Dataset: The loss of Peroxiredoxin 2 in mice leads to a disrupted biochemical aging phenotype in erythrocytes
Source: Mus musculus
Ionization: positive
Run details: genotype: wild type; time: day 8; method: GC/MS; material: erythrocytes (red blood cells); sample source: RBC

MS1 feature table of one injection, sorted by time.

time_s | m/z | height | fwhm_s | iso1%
756 | 106.0 | 7.7e4 | 1 | -
756 | 131.2 | 7.3e4 | 1 | -
756 | 78.1 | 6.3e4 | 1 | -
757 | 341.1 | 8.9e4 | 3 | -
758 | 282.2 | 7.8e4 | 5 | -
758 | 258.2 | 1.1e5 | 1 | -
760 | 206.4 | 2.0e5 | 2 | -
760 | 208.1 | 1.8e5 | 3 | -
761 | 204.6 | 6.2e4 | 1 | -
761 | 193.1 | 8.5e4 | 2 | -
761 | 206.3 | 1.4e5 | 1 | -
762 | 72.4 | 1.2e5 | 2 | -
762 | 57.1 | 6.0e4 | 2 | -
763 | 206.7 | 2.1e5 | 2 | -
763 | 318.2 | 6.8e4 | 1 | -
763 | 147.9 | 7.3e4 | 2 | -
763 | 315.2 | 6.3e4 | 2 | -
764 | 266.8 | 6.1e4 | 3 | -
764 | 146.2 | 6.9e4 | 2 | -
764 | 282.2 | 6.5e4 | 1 | -
765 | 209.1 | 1.0e5 | 5 | -
765 | 57.2 | 7.8e4 | 1 | -
765 | 325.2 | 6.9e4 | 2 | -
766 | 133.1 | 8.0e4 | 2 | -
766 | 221.2 | 7.3e4 | 2 | -
766 | 135.1 | 6.4e4 | 1 | -
766 | 205.0 | 6.4e4 | 1 | -
766 | 149.3 | 7.8e4 | 2 | -
767 | 146.8 | 1.7e5 | 1 | -
768 | 194.3 | 6.1e4 | 2 | -
768 | 69.2 | 7.2e4 | 1 | -
768 | 145.9 | 7.3e4 | 2 | -
768 | 206.0 | 1.1e5 | 2 | -
768 | 68.9 | 5.9e4 | 3 | -
769 | 299.1 | 1.4e5 | 2 | 30
769 | 72.3 | 1.0e5 | 3 | -
769 | 135.1 | 6.5e4 | 2 | -
769 | 217.2 | 6.2e4 | 2 | -
769 | 191.9 | 7.2e4 | 2 | -
770 | 191.0 | 1.2e5 | 5 | -
770 | 117.2 | 8.1e4 | 2 | -
770 | 283.1 | 7.0e4 | 2 | 29
770 | 355.0 | 6.1e4 | 3 | -
770 | 193.2 | 1.1e5 | 1 | -
770 | 96.0 | 7.0e4 | 4 | -
770 | 325.2 | 6.0e4 | 3 | -
771 | 205.1 | 6.4e4 | 5 | -
771 | 265.2 | 6.1e4 | 1 | -
771 | 341.1 | 9.2e4 | 6 | -
771 | 148.2 | 8.1e4 | 5 | -
772 | 95.2 | 6.5e4 | 2 | -
772 | 204.3 | 6.5e4 | 2 | -
773 | 77.0 | 6.9e4 | 3 | -
773 | 205.9 | 1.2e5 | 1 | -
773 | 341.1 | 9.9e4 | 2 | -
774 | 148.2 | 8.6e4 | 2 | -
774 | 355.3 | 6.0e4 | 2 | -
774 | 282.2 | 8.6e4 | 3 | -
774 | 72.1 | 6.1e4 | 3 | -
774 | 206.3 | 8.6e4 | 8 | -
775 | 193.2 | 8.2e4 | 5 | -
775 | 342.0 | 6.7e4 | 2 | -
775 | 95.0 | 6.8e4 | 1 | -
777 | 327.1 | 6.2e4 | 1 | -
778 | 133.1 | 8.0e4 | 2 | -
778 | 221.3 | 7.0e4 | 2 | -
778 | 190.8 | 7.4e4 | 2 | -
779 | 205.2 | 6.1e4 | 1 | -
780 | 205.8 | 7.2e4 | 2 | -
780 | 69.1 | 6.3e4 | 2 | -
780 | 299.1 | 7.5e4 | 4 | -
781 | 95.4 | 6.8e4 | 2 | -
781 | 77.0 | 6.5e4 | 1 | -
781 | 57.0 | 6.4e4 | 2 | -
782 | 206.4 | 1.3e5 | 3 | -
782 | 190.7 | 7.7e4 | 2 | -
782 | 221.1 | 6.9e4 | 2 | -
782 | 72.3 | 1.0e5 | 4 | -
783 | 96.1 | 1.2e5 | 2 | -
783 | 267.1 | 6.5e4 | 7 | -
783 | 148.1 | 7.2e4 | 6 | -
783 | 342.1 | 6.3e4 | 4 | -
784 | 90.5 | 2.4e5 | 2 | -
784 | 329.4 | 1.1e5 | 2 | -
784 | 79.0 | 8.7e4 | 2 | -
784 | 64.9 | 7.1e4 | 2 | -
784 | 103.2 | 6.0e4 | 2 | -
784 | 71.1 | 2.0e5 | 1 | -
784 | 118.9 | 1.5e5 | 1 | 11
784 | 78.1 | 1.4e5 | 2 | -
784 | 56.2 | 1.4e5 | 1 | -
784 | 69.1 | 1.3e5 | 1 | -
784 | 70.1 | 7.7e4 | 2 | -
784 | 283.1 | 7.6e4 | 1 | -
784 | 79.2 | 7.0e4 | 2 | -
784 | 120.2 | 6.1e4 | 1 | -
785 | 104.2 | 2.3e5 | 1 | -
785 | 85.2 | 1.4e5 | 1 | -
785 | 117.1 | 9.2e4 | 1 | -
785 | 67.1 | 9.2e4 | 1 | -
